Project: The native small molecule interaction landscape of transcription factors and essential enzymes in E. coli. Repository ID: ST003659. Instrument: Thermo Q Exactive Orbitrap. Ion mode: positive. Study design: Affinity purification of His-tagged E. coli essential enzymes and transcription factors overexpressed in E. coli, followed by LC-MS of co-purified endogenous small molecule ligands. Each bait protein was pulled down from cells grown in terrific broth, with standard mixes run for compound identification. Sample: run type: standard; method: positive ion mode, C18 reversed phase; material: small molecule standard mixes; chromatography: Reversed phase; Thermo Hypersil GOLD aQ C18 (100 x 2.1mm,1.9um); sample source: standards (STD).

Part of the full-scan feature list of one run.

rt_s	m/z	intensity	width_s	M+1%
490	287.276	5.7e4	7	-
490	732.617	5.4e4	18	-
490	655.648	4.7e4	6	-
490	597.600	3.8e4	5	-
491	350.946	5.7e4	34	-
491	468.477	5.2e4	7	-
492	535.520	8.5e4	18	-
492	874.968	5.2e4	38	-
493	710.285	1.9e5	7	-
493	441.267	7.4e4	7	-
493	499.827	6.0e4	159	-
493	406.329	4.0e4	9	-
493	219.016	3.5e4	17	-
494	528.498	1.3e5	16	41
494	804.381	9.1e4	4	-
494	870.508	6.2e4	37	-
494	628.498	5.5e4	8	-
494	253.104	5.3e4	7	-
494	262.237	4.9e4	34	-
494	161.096	4.1e4	23	-
494	325.272	4.0e4	20	-
495	495.266	2.0e5	5	-
495	743.395	1.1e5	6	-
495	745.505	9.6e4	4	-
495	163.075	5.6e4	7	-
495	215.089	5.1e4	22	-
495	437.193	4.5e4	19	-
495	177.091	4.2e4	7	-
495	444.337	4.2e4	25	-
495	287.221	3.8e4	12	-
496	748.540	1.9e5	7	53
496	741.464	1.7e5	6	-
496	767.375	1.6e5	6	-
496	803.446	1.6e5	6	-
496	551.328	1.5e5	8	-
496	753.420	1.3e5	6	60
496	762.382	1.2e5	4	-
496	251.046	1.2e5	7	-
496	762.558	9.1e4	7	-
496	670.411	8.6e4	7	-
496	662.445	7.5e4	8	-
496	647.423	7.2e4	7	-
496	706.495	7.2e4	7	-
496	355.272	7.1e4	30	-
496	397.311	5.4e4	112	-
496	272.951	5.4e4	8	-
496	353.157	5.3e4	20	-
497	637.588	5.7e4	11	-
497	286.930	5.4e4	9	-
497	619.228	4.8e4	7	-
497	235.205	4.2e4	53	-
498	372.374	1.1e5	106	-
498	357.354	8.3e4	43	-
498	273.261	8.1e4	80	-
498	327.307	7.4e4	24	-
498	531.387	7.4e4	83	-
498	383.370	6.7e4	25	-
498	345.318	5.9e4	18	-
498	207.174	5.1e4	99	-
498	369.188	4.5e4	23	-
498	191.179	4.5e4	29	-
498	439.382	4.3e4	18	-
498	621.630	4.1e4	6	-
499	376.342	5.6e4	63	-
499	399.199	5.2e4	26	-
499	299.258	4.9e4	27	-
499	339.251	4.6e4	7	-
500	346.348	5.3e4	35	-
501	661.436	6.0e4	4	-
501	287.276	4.5e4	13	-
502	681.444	1.9e5	14	40
502	221.190	5.2e4	41	-
502	489.313	4.5e4	16	-
503	389.326	5.5e4	16	-
503	932.032	5.0e4	7	-
503	651.651	4.2e4	10	-
503	265.142	4.0e4	12	-
503	335.183	3.9e4	7	-
504	169.122	4.7e4	23	-
504	427.245	4.6e4	10	-
504	192.972	4.0e4	13	-
505	563.576	8.7e4	17	-
505	291.230	4.1e4	9	-
507	351.305	5.6e4	5	-
507	293.246	3.8e4	8	-
507	283.225	3.5e4	7	-
507	397.183	3.5e4	10	-
508	299.061	4.9e4	14	-
508	907.953	3.7e4	8	-
510	279.120	4.1e4	12	-
510	223.206	3.8e4	5	-
511	308.972	5.0e4	12	-
511	259.066	4.3e4	8	-
511	721.575	3.9e4	15	-
511	329.158	3.9e4	9	-
511	177.993	3.7e4	8	-
512	180.102	4.2e4	13	-
513	865.553	1.0e5	47	-
513	699.595	7.4e4	23	-
514	626.385	4.5e4	15	-
